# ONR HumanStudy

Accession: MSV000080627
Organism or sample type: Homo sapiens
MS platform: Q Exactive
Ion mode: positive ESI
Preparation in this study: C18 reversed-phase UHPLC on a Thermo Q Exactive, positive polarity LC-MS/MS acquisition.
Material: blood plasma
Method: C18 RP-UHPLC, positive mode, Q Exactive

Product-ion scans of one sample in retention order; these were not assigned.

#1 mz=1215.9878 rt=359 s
339.2499:77 340.2592:13 361.2315:35 619.4913:100 620.4944:43 641.4839:6

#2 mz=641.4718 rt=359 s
325.2105:5 361.2320:100 362.2354:21 641.4722:20

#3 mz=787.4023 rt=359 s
79.9423:6 90.9771:6 148.9166:6 184.0760:11 201.7896:7 339.2506:98 340.2573:12 510.0944:7 619.4913:100 620.4900:49

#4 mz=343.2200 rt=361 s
89.0604:21 90.9774:22 107.9676:11 127.1026:6 137.0599:7 244.7579:6 299.2007:8 327.2046:6 343.2215:100

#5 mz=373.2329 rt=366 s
90.9766:100 158.9651:8 327.2261:77 328.2347:17 373.2381:23

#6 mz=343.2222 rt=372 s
73.9322:3 89.0603:5 90.9773:18 107.9673:10 133.0872:7 188.1539:4 189.1423:4 210.2510:4 228.0405:5 299.1997:21 327.3242:4 343.2214:100

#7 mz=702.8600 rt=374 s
90.9765:100 91.0581:6 158.9641:64 170.1643:4 223.0649:6 226.9515:81 285.0106:5 294.9431:17 355.0745:5 359.0290:5 451.7362:5

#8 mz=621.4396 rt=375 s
62.9823:7 341.2069:25 342.2126:4 343.2214:100 344.2314:21 621.4386:5

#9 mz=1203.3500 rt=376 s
59.0608:100 60.0563:12 73.0473:12 91.0573:45 167.0571:24 221.0859:7 224.9648:6 225.0457:24 226.0962:5 239.0984:49 281.0522:6 299.0605:56 300.0647:12 301.0610:7 355.0374:6 355.0759:34 356.0743:6 359.0339:22 429.0948:10

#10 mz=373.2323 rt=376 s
90.9765:100 327.2260:79 328.2310:16 373.2376:17

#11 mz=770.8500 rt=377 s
81.9587:6 83.9195:6 90.9774:55 158.9639:72 186.0763:7 202.8228:7 226.9512:100 294.9423:11 364.3616:7 564.3576:7

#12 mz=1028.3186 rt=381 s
237.0572:6 237.0789:100 238.0797:32 239.0807:19 311.1027:4

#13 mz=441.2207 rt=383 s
59.0611:8 64.9782:5 71.0860:5 90.9765:100 123.1174:4 158.9655:21 172.1121:5 181.1160:4 271.1563:5 327.2260:96 328.2354:7 332.8751:4 373.2325:84 374.2404:6

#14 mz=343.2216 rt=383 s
52.9204:3 57.8954:3 89.0601:7 90.9771:18 107.9676:5 133.0873:7 299.1976:10 343.2210:100

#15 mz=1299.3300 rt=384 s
63.9172:4 73.0477:23 91.0573:100 92.0571:8 93.0548:7 167.0553:30 225.0448:8 226.0453:4 239.0970:5 284.9846:7 285.0145:22 286.0132:5 287.0095:9 299.0658:25 300.0647:9 301.0641:19 355.0768:26 356.0767:22 357.0752:26 358.0749:5 359.0341:15 361.0317:16 362.0298:4 431.0973:7 447.3538:6 469.0842:4 473.5145:5 512.3752:6 618.9702:5 723.6798:5 984.7551:5

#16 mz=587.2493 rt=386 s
315.1957:10 519.2609:100 520.2656:33

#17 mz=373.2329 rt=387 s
90.9766:100 327.2260:79 328.2355:11 373.2380:12

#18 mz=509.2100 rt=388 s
57.0707:5 90.9766:100 146.8595:4 146.9422:4 158.9653:8 327.2267:100 328.2324:12 353.3312:5 373.2327:75 374.2420:20 396.4053:5

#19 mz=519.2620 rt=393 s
71.9551:2 80.9485:3 90.9772:4 91.9291:3 127.8905:3 205.2053:3 262.2552:6 315.1900:21 363.1752:4 410.7686:3 425.8128:3 519.2609:100

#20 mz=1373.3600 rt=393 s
73.0470:28 91.0573:100 92.0569:7 93.0546:5 149.0466:11 167.0553:21 169.0542:4 225.0458:12 239.0975:11 285.0138:17 286.0121:10 287.0115:17 299.0659:25 300.0667:14 301.0634:15 355.0688:32 356.0707:19 357.0674:18 359.0345:14 360.0357:15 361.0289:19 362.0300:5 371.1067:5 429.0936:4 431.0961:5 447.3580:4

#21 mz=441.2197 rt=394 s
59.0611:6 90.9765:100 158.9646:5 327.2259:92 328.2350:22 373.2320:69 374.2427:20

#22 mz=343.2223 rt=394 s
53.0352:3 89.0603:6 90.9772:21 107.9682:5 299.1982:17 343.2220:100

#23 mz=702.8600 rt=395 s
90.9765:100 91.0577:10 158.9639:86 226.9512:99 294.9417:13 299.0633:7 362.9301:12

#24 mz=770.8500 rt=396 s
90.9765:52 158.9641:63 226.9514:100 287.9609:4 294.9426:15 362.9314:4

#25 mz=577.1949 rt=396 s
60.0498:5 63.9258:5 90.9765:100 126.9902:5 158.9657:11 327.2262:83 328.2329:13 373.2325:97 374.2408:22 402.9470:6 403.7636:6 424.3495:6 441.2278:7

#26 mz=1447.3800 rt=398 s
50.9829:5 53.0446:7 73.0475:31 82.0397:6 91.0573:100 93.0543:11 105.8522:6 140.0885:8 149.0455:9 167.0567:11 185.9706:8 225.0449:10 285.0126:30 286.0171:8 288.7429:8 297.0287:8 299.0634:26 300.0666:11 301.0643:9 355.0715:19 356.0758:17 357.0721:10 359.0315:15 360.0320:8 361.0315:10 387.8576:9 474.0014:8 515.5112:8 551.6813:8 739.1796:8 948.4443:9 1189.6587:9 1355.5234:9 1383.3126:9

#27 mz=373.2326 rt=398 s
90.9765:100 327.2261:98 328.2282:20 373.2374:18

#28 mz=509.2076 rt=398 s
89.0604:8 90.9765:100 101.9789:4 158.9656:7 238.9519:5 253.9983:5 327.2264:84 328.2344:20 373.2327:78 374.2405:10 469.3879:5

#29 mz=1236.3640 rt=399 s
57.9477:4 73.0475:12 74.0509:5 91.0573:100 95.9638:5 124.8461:7 135.8317:5 149.8347:5 167.0570:33 193.0889:5 223.0659:7 237.0785:56 238.0833:21 239.0976:10 285.0138:31 286.0121:8 287.0100:9 299.0647:32 300.0642:12 303.0218:6 355.0698:43 356.0736:21 359.0341:34 360.0316:7 361.0313:7 1043.7460:7 1188.7742:7

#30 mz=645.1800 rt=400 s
57.9777:5 90.9765:54 158.9657:8 166.1665:5 216.7728:5 327.2260:55 328.2332:10 373.2325:100 374.2429:27 540.1993:5
